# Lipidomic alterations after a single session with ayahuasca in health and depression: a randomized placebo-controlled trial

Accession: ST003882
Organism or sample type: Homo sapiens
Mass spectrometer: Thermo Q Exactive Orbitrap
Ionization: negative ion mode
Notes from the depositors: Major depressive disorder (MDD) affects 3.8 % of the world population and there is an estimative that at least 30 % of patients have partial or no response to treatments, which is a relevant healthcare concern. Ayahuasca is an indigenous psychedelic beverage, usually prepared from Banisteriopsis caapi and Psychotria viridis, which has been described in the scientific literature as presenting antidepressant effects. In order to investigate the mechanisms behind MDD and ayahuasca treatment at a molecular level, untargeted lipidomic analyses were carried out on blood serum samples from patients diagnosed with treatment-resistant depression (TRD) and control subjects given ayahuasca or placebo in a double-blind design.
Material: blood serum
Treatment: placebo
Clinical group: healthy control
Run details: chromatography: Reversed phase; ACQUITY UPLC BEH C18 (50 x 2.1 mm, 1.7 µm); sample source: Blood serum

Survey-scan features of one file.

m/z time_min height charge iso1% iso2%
241.0710 12.98 3.5e5 - - -
343.0370 12.98 3.3e5 - - -
293.0799 12.98 2.6e5 - - -
411.2155 12.98 2.5e5 - - -
323.1266 12.98 2.4e5 - - -
356.1716 12.98 2.1e5 - - -
465.1898 12.98 1.8e5 - - -
152.9365 12.98 1.7e5 - - -
415.1743 12.98 1.5e5 - - -
353.1734 12.99 2.9e5 - - -
286.9690 12.99 1.9e5 - - -
435.2152 12.99 1.9e5 - - -
477.2695 12.99 1.9e5 - - -
385.1395 12.99 1.6e5 - - -
355.1529 13.00 2.4e5 - - -
157.9081 13.00 2.0e5 - - -
253.1074 13.00 1.7e5 - - -
283.2282 13.00 1.6e5 - - -
173.8856 13.01 4.2e5 - - -
255.0876 13.01 3.0e5 - - -
200.9046 13.01 2.9e5 - - -
335.2358 13.01 2.3e5 - - -
425.1584 13.01 1.9e5 - - -
122.0329 13.01 1.8e5 - - -
279.1004 13.02 2.9e5 - - -
179.9555 13.02 2.4e5 - - -
363.1217 13.02 2.0e5 - - -
230.9147 13.04 3.4e5 - - -
155.9111 13.04 2.8e5 - - -
187.0612 13.04 2.8e5 - - -
255.1605 13.04 2.4e5 - - -
211.0976 13.04 2.1e5 - - -
511.3303 13.05 2.5e5 - - -
183.9309 13.05 2.4e5 - - -
494.2244 13.05 1.9e5 - - -
177.9056 13.05 1.8e5 - - -
395.1479 13.05 1.7e5 - - -
383.1435 13.06 3.9e5 - - -
337.1423 13.06 3.6e5 - - -
323.0211 13.06 3.5e5 - - -
259.0823 13.06 3.0e5 - - -
325.1421 13.06 3.0e5 - - -
491.2453 13.06 2.4e5 - - -
536.2711 13.06 2.3e5 - - -
455.2054 13.06 2.0e5 - - -
150.0019 13.06 1.9e5 - - -
317.1242 13.06 1.8e5 - - -
144.8696 13.07 3.0e5 - - -
469.2211 13.07 2.0e5 - - -
243.1964 13.07 1.9e5 - - -
407.1479 13.07 1.9e5 - - -
131.0713 13.08 2.0e5 - - -
175.0012 13.08 1.8e5 - - -
315.2538 13.08 1.8e5 - - -
357.1323 13.08 1.6e5 - - -
173.0041 13.09 3.8e5 - - -
369.1277 13.09 3.4e5 - - -
593.2768 13.09 2.9e5 - - -
146.8667 13.09 2.5e5 - - -
531.2834 13.09 2.4e5 - - -
144.1110 13.09 2.1e5 - - -
453.1903 13.09 2.0e5 - - -
327.2176 13.09 1.9e5 - - -
127.0401 13.09 1.8e5 - - -
214.1086 13.09 1.7e5 - - -
395.1838 13.11 3.0e5 - - -
489.2478 13.11 3.0e5 - - -
309.1727 13.11 1.9e5 - - -
391.1976 13.11 1.8e5 - - -
197.9302 13.12 3.7e5 - - -
742.5393 13.12 2.5e5 - - -
182.9499 13.12 2.2e5 - - -
257.1760 13.12 1.9e5 - - -
126.9050 13.13 1.8e5 - - -
380.0326 13.14 3.7e5 - - -
130.9922 13.14 3.3e5 - - -
229.0716 13.14 2.1e5 - - -
520.2809 13.16 3.2e5 - - -
199.0611 13.16 2.4e5 - - -
277.9362 13.16 2.3e5 - - -
592.2808 13.16 2.1e5 - - -
473.2386 13.16 2.1e5 - - -
357.1559 13.16 2.0e5 - - -
615.3236 13.17 3.6e5 - - -
225.9946 13.17 2.9e5 - - -
206.9945 13.17 2.4e5 - - -
367.2617 13.17 2.3e5 - - -
197.0820 13.17 2.1e5 - - -
411.3480 13.17 1.9e5 - - -
305.1758 13.18 3.8e5 - - -
125.0431 13.18 3.4e5 - - -
338.9371 13.18 3.1e5 - - -
343.1396 13.18 2.8e5 - - -
307.9975 13.18 2.7e5 - - -
365.9561 13.18 2.5e5 - - -
423.2608 13.18 2.4e5 - - -
101.0608 13.18 2.0e5 - - -
401.2544 13.18 2.0e5 - - -
419.2286 13.18 1.9e5 - - -
112.0768 13.18 1.8e5 - - -
141.0111 13.19 3.8e5 - - -
425.0534 13.19 2.6e5 - - -
329.2333 13.19 2.0e5 - - -
291.1450 13.19 1.9e5 - - -
100.9336 13.20 3.8e5 - - -
547.3117 13.20 2.5e5 - - -
244.0436 13.20 2.5e5 - - -
531.2827 13.20 2.2e5 - - -
687.5720 13.20 2.0e5 - - -
457.2806 13.20 1.6e5 - - -
332.9203 13.21 4.1e5 - - -
359.9393 13.21 3.9e5 - - -
334.9174 13.21 2.9e5 - - -
247.1186 13.21 2.4e5 - - -
401.1817 13.21 2.3e5 - - -
127.0400 13.21 2.2e5 - - -
468.3082 13.22 3.6e5 - - -
414.9232 13.22 3.3e5 - - -
257.0520 13.22 2.9e5 - - -
389.0765 13.22 2.8e5 - - -
472.0038 13.22 1.9e5 - - -
213.0769 13.24 3.4e5 - - -
496.9264 13.24 2.9e5 - - -
141.0612 13.24 2.3e5 - - -
184.0979 13.24 2.2e5 - - -
684.9757 13.24 2.2e5 - - -
420.9407 13.24 2.0e5 - - -
260.9814 13.24 1.7e5 - - -
444.9845 13.25 4.1e5 - - -
198.9756 13.25 3.9e5 - - -
440.9497 13.25 2.1e5 - - -
158.0540 13.25 2.0e5 - - -
122.0611 13.25 2.0e5 - - -
441.9423 13.26 4.0e5 - - -
297.0080 13.26 3.0e5 - - -
207.0662 13.26 2.5e5 - - -
241.0566 13.26 2.2e5 - - -
215.1650 13.26 2.2e5 - - -
487.2897 13.26 2.2e5 - - -
937.8963 13.26 2.2e5 - - -
150.0560 13.26 2.1e5 - - -
250.9172 13.26 2.0e5 - - -
401.9998 13.27 3.3e5 - - -
551.0323 13.27 2.8e5 - - -
203.0093 13.27 2.4e5 - - -
225.0380 13.27 2.2e5 - - -
319.0337 13.27 2.2e5 - - -
195.9591 13.27 2.0e5 - - -
541.9728 13.28 4.0e5 - - -
546.0186 13.28 3.5e5 - - -
416.9204 13.28 3.4e5 - - -
364.9786 13.28 3.0e5 - - -
250.9815 13.28 2.7e5 - - -
286.0032 13.28 2.6e5 - - -
197.9630 13.28 2.5e5 - - -
282.9756 13.28 2.4e5 - - -
543.2841 13.28 2.3e5 - - -
341.1603 13.28 2.2e5 - - -
303.1816 13.28 2.2e5 - - -
385.0432 13.28 2.2e5 - - -
378.0587 13.28 1.9e5 - - -
457.2452 13.28 1.9e5 - - -
169.0506 13.30 3.7e5 - - -
483.0016 13.30 3.1e5 - - -
455.0135 13.30 2.9e5 - - -
437.0267 13.30 2.7e5 - - -
197.0820 13.30 2.5e5 - - -
242.0282 13.30 2.5e5 - - -
255.0487 13.30 2.4e5 - - -
358.9461 13.31 3.2e5 - - -
547.9898 13.31 3.1e5 - - -
194.9887 13.31 2.8e5 - - -
314.9279 13.31 2.7e5 - - -
678.9563 13.31 2.4e5 - - -
317.1970 13.31 2.4e5 - - -
418.9681 13.31 2.2e5 - - -
506.9548 13.31 2.2e5 - - -
357.9680 13.31 2.2e5 - - -
216.9859 13.31 2.1e5 - - -
479.3230 13.31 2.0e5 - - -
451.9712 13.31 1.9e5 - - -
433.2081 13.32 3.1e5 - - -
402.9970 13.32 3.1e5 - - -
198.1134 13.32 3.1e5 - - -
315.0399 13.32 2.8e5 - - -
203.0926 13.32 2.6e5 - - -
523.3301 13.32 2.4e5 - - -
372.9387 13.32 2.0e5 - - -
243.1965 13.32 1.8e5 - - -
199.0612 13.33 3.8e5 - - -
196.9514 13.33 3.7e5 - - -
376.9541 13.33 3.6e5 - - -
550.9203 13.33 3.5e5 - - -
424.9521 13.33 3.3e5 - - -
129.9757 13.33 3.3e5 - - -
183.0330 13.33 2.7e5 - - -
125.0607 13.33 2.4e5 - - -
116.9208 13.33 2.2e5 - - -
209.0043 13.34 4.1e5 - - -
274.9714 13.34 3.6e5 - - -
303.0399 13.34 3.3e5 - - -
140.9720 13.34 2.8e5 - - -
473.2756 13.34 2.8e5 - - -
692.9978 13.34 2.5e5 - - -
301.0020 13.34 2.4e5 - - -
327.2539 13.34 2.2e5 - - -
396.9306 13.34 2.0e5 - - -
363.2027 13.34 1.9e5 - - -
209.9689 13.34 1.9e5 - - -
454.9396 13.34 1.8e5 - - -
159.1025 13.34 1.6e5 - - -
342.9488 13.35 4.1e5 - - -
416.9740 13.35 4.1e5 - - -
516.9348 13.35 3.0e5 - - -
613.0019 13.35 2.9e5 - - -
412.9500 13.35 2.7e5 - - -
418.9350 13.35 2.5e5 - - -
215.1289 13.35 2.0e5 - - -
144.1109 13.35 2.0e5 - - -
412.8963 13.35 1.7e5 - - -
205.9619 13.37 3.0e5 - - -
498.9658 13.38 4.2e5 - - -
352.9776 13.38 2.8e5 - - -
255.9488 13.38 2.7e5 - - -
180.9400 13.38 2.2e5 - - -
704.0073 13.38 2.0e5 - - -
750.9085 13.39 2.9e5 - - -
434.9808 13.39 2.9e5 - - -
386.9827 13.39 2.5e5 - - -
336.9517 13.39 2.2e5 - - -
328.8845 13.39 1.9e5 - - -
375.2020 13.39 1.7e5 - - -
330.9473 13.39 1.6e5 - - -
580.9691 13.40 3.8e5 - - -
189.0073 13.40 2.9e5 - - -
188.9718 13.40 2.9e5 - - -
510.9665 13.40 2.8e5 - - -
256.9459 13.40 2.6e5 - - -
336.9322 13.40 2.6e5 - - -
425.0531 13.40 1.9e5 - - -
836.9374 13.40 1.9e5 - - -
232.9785 13.40 1.8e5 - - -
519.0313 13.42 3.7e5 - - -
819.5945 13.42 3.6e5 - - -
385.0018 13.42 3.0e5 - - -
674.9224 13.42 2.9e5 - - -
510.9180 13.42 2.9e5 - - -
535.9554 13.42 2.8e5 - - -
740.9215 13.42 2.7e5 - - -
216.9836 13.42 2.5e5 - - -
658.9519 13.42 2.1e5 - - -
241.0564 13.42 1.9e5 - - -
449.9997 13.42 1.8e5 - - -
122.0611 13.42 1.8e5 - - -
652.9294 13.42 1.7e5 - - -
227.1290 13.42 1.6e5 - - -
462.9687 13.43 4.2e5 - - -
336.9669 13.43 3.9e5 - - -
258.9841 13.43 3.3e5 - - -
560.9883 13.43 3.2e5 - - -
140.9729 13.43 2.1e5 - - -
830.9204 13.44 3.5e5 - - -
832.9124 13.44 3.0e5 - - -
492.9609 13.44 2.9e5 - - -
270.9750 13.44 2.6e5 - - -
541.0022 13.44 2.4e5 - - -
590.9387 13.45 4.2e5 - - -
617.9585 13.45 4.1e5 - - -
610.9949 13.45 3.9e5 - - -
525.0186 13.45 3.8e5 - - -
542.9912 13.45 3.4e5 - - -
584.9914 13.45 3.4e5 - - -
361.9896 13.45 3.3e5 - - -
307.0954 13.45 1.4e5 - - -
732.9460 13.46 3.9e5 - - -
552.9701 13.46 3.7e5 - - -
502.9884 13.46 3.2e5 - - -
194.9278 13.46 2.5e5 - - -
346.9962 13.46 2.3e5 - - -
127.9965 13.46 2.3e5 - - -
217.0756 13.46 2.2e5 - - -
461.0054 13.46 1.6e5 - - -
659.5495 13.48 3.1e5 - - -
206.9804 13.48 3.1e5 - - -
346.0009 13.48 2.6e5 - - -
773.9758 13.48 2.6e5 - - -
636.9748 13.48 2.6e5 - - -
425.0403 13.48 2.4e5 - - -
509.2525 13.48 2.2e5 - - -
450.1985 13.48 1.8e5 - - -
536.9745 13.49 4.0e5 - - -
518.9654 13.49 3.9e5 - - -
351.0159 13.49 2.9e5 - - -
572.9434 13.49 2.3e5 - - -
188.0050 13.49 2.0e5 - - -
583.0294 13.49 1.8e5 - - -
219.9990 13.50 3.6e5 - - -
157.0355 13.50 2.8e5 - - -
403.1971 13.50 2.4e5 - - -
285.0335 13.50 2.0e5 - - -
220.0104 13.50 1.9e5 - - -
459.2601 13.50 1.8e5 - - -
417.2493 13.50 1.6e5 - - -
241.1445 13.50 1.6e5 - - -
515.3222 13.50 1.3e5 - - -
422.9350 13.50 1.3e5 - - -
189.9795 13.51 3.4e5 - - -
363.0076 13.51 3.3e5 - - -
601.0059 13.51 3.3e5 - - -
520.9965 13.51 2.7e5 - - -
276.9312 13.51 2.7e5 - - -
188.0104 13.51 2.7e5 - - -
630.9581 13.51 2.3e5 - - -
838.9982 13.51 2.0e5 - - -
159.9756 13.51 1.6e5 - - -
382.9816 13.51 1.6e5 - - -
700.9799 13.51 1.6e5 - - -
415.2336 13.53 2.9e5 - - -
763.0130 13.53 2.6e5 - - -
409.1632 13.53 2.5e5 - - -
389.1816 13.53 2.3e5 - - -
475.2550 13.53 2.2e5 - - -
421.0507 13.53 2.1e5 - - -
213.1136 13.53 1.8e5 - - -
228.2050 13.53 1.7e5 - - -
445.2441 13.54 2.7e5 - - -
779.9932 13.54 2.2e5 - - -
226.1450 13.54 2.1e5 - - -
433.2444 13.54 1.8e5 - - -
503.2865 13.54 1.8e5 - - -
538.2506 13.54 1.7e5 - - -
413.2180 13.54 1.7e5 - - -
471.2600 13.54 1.1e5 - - -
682.0118 13.55 2.5e5 - - -
536.2714 13.55 2.2e5 - - -
371.2076 13.55 2.0e5 - - -
508.3567 13.55 2.0e5 - - -
433.2077 13.56 1.9e5 - - -
125.8998 13.57 1.9e5 - - -
531.3169 13.57 1.8e5 - - -
197.9629 13.59 2.7e5 - - -
371.1707 13.59 2.1e5 - - -
212.1291 13.59 1.5e5 - - -
289.1294 13.59 1.3e5 - - -
447.2237 13.59 1.2e5 - - -
216.9717 13.59 1.2e5 - - -
543.2834 13.59 1.1e5 - - -
217.0201 13.60 3.2e5 - - -
357.1919 13.60 3.0e5 - - -
243.1601 13.60 2.2e5 - - -
216.9814 13.60 1.7e5 - - -
405.2131 13.60 1.3e5 - - -
216.9671 13.60 1.2e5 - - -
246.9940 13.60 1.1e5 - - -
389.2179 13.61 2.1e5 - - -
361.1870 13.61 1.9e5 - - -
419.2283 13.61 1.5e5 - - -
431.1922 13.61 1.3e5 - - -
255.1236 13.61 1.3e5 - - -
287.1502 13.61 1.1e5 - - -
401.1815 13.62 1.4e5 - - -
159.0148 13.62 9.6e4 - - -
494.2243 13.64 1.2e5 - - -
200.9493 13.64 1.1e5 - - -
493.3390 13.64 9.0e4 - - -
215.1289 13.65 2.4e5 - - -
704.0071 13.65 1.3e5 - - -
303.1451 13.65 1.1e5 - - -
202.9969 13.66 2.8e5 - - -
217.0238 13.66 1.9e5 - - -
422.9352 13.66 1.5e5 - - -
429.2126 13.66 1.5e5 - - -
127.8972 13.66 1.4e5 - - -
413.2180 13.66 1.1e5 - - -
419.2647 13.66 1.0e5 - - -
362.0156 13.66 9.9e4 - - -
136.8630 13.70 2.7e5 - - -
141.0620 13.70 1.6e5 - - -
327.1447 13.70 1.2e5 - - -
450.1985 13.70 1.0e5 - - -
425.0533 13.70 1.0e5 - - -
149.0607 13.70 9.4e4 - - -
125.9000 13.71 2.7e5 - - -
173.0818 13.71 2.7e5 - - -
199.0527 13.71 9.5e4 - - -
141.0265 13.71 7.1e4 - - -
153.0920 13.71 6.9e4 - - -
141.0111 13.72 4.0e5 - - -
247.0137 13.72 2.4e5 - - -
137.0245 13.72 1.5e5 - - -
167.0713 13.72 7.3e4 - - -
174.0018 13.73 2.6e5 - - -
171.0274 13.73 1.4e5 - - -
140.9731 13.73 1.4e5 - - -
122.0248 13.73 9.1e4 - - -
141.0118 13.75 3.0e5 - - -
225.1494 13.75 6.7e4 - - -
352.9174 13.76 3.5e5 - - -
117.0193 13.76 3.3e5 - - -
178.9631 13.76 2.7e5 - - -
